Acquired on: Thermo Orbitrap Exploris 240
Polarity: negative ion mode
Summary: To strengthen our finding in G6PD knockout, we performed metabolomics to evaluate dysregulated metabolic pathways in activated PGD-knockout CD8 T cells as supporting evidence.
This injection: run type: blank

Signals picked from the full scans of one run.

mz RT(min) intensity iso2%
244.966 7.16 1.2e5 -
239.970 7.16 1.2e5 -
89.024 7.26 4.6e5 -
121.030 7.26 3.3e5 -
89.024 7.32 5.5e5 -
123.902 7.32 3.2e5 -
132.868 7.32 2.3e5 -
125.900 7.32 2.3e5 -
112.986 7.42 3.1e5 -
125.900 7.45 2.5e5 -
123.902 7.49 3.3e5 -
188.940 7.49 2.7e5 -
228.932 7.49 1.4e5 -
89.024 7.62 9.7e5 -
89.024 7.71 1.2e6 1
123.902 7.71 3.0e5 -
112.986 7.75 6.6e5 -
91.004 7.75 2.8e5 -
190.955 7.75 1.4e5 -
89.024 7.78 1.3e6 1
112.986 7.81 6.9e5 -
130.088 7.87 1.1e5 -
141.017 7.97 5.5e5 -
127.001 7.97 4.3e5 -
172.958 7.97 2.1e5 -
188.940 8.13 3.0e5 -
89.024 8.17 6.8e5 -
94.981 8.17 4.2e5 -
204.914 8.17 1.1e5 -
204.971 8.20 1.3e5 -
172.958 8.26 3.4e5 -
188.940 8.26 3.2e5 -
171.139 8.26 1.2e5 -
123.902 8.30 2.1e5 -
119.017 8.30 1.7e5 -
228.932 8.33 1.8e5 -
94.981 8.36 6.1e5 -
89.024 8.36 5.3e5 -
188.940 8.43 3.2e5 -
204.971 8.43 1.3e5 -
172.958 8.46 3.5e5 -
89.024 8.49 4.9e5 -
196.995 8.49 1.4e5 -
94.981 8.52 6.9e5 -
123.902 8.52 2.2e5 -
119.017 8.52 2.2e5 -
171.139 8.52 1.7e5 -
141.017 8.59 9.6e5 -
89.024 8.59 4.8e5 -
123.902 8.65 2.2e5 -
94.981 8.68 6.8e5 -
89.024 8.68 4.8e5 -
121.030 8.68 3.3e5 -
119.017 8.68 2.3e5 -
196.995 8.68 1.5e5 -
204.971 8.68 1.3e5 -
171.139 8.72 1.8e5 -
194.906 8.72 1.1e5 -
141.017 8.81 1.2e6 -
188.940 8.84 3.1e5 -
155.002 8.84 1.8e5 -
265.075 8.84 1.4e5 -
199.171 8.88 1.2e5 -
228.932 8.91 1.8e5 -
141.017 8.97 1.4e6 -
204.971 9.04 1.4e5 -
171.139 9.07 1.8e5 -
123.902 9.10 2.3e5 -
89.024 9.23 4.6e5 -
147.947 9.23 1.5e5 -
234.976 9.27 1.7e5 -
204.971 9.27 1.4e5 -
121.030 9.33 3.2e5 -
141.017 9.39 1.7e6 -
234.976 9.39 1.9e5 -
134.866 9.39 1.6e5 -
132.868 9.39 1.5e5 -
94.981 9.46 4.1e5 -
201.026 9.46 2.5e5 -
89.025 9.52 4.6e5 -
171.139 9.56 1.7e5 -
112.986 9.75 1.9e5 -
125.900 9.75 1.7e5 -
134.866 9.78 2.3e5 -
132.868 9.78 2.2e5 -
141.017 9.81 2.2e6 -
234.976 9.81 3.1e5 38
201.026 9.84 4.3e5 -
240.970 9.84 2.9e5 55
244.966 9.84 1.1e5 -
94.981 9.97 2.9e5 -
204.971 10.00 1.4e5 -
94.981 10.04 2.8e5 -
89.025 10.13 4.4e5 -
121.030 10.20 3.2e5 -
94.981 10.20 2.6e5 -
201.026 10.29 5.1e5 2
89.024 10.29 4.2e5 -
234.976 10.29 2.9e5 -
134.866 10.29 2.8e5 -
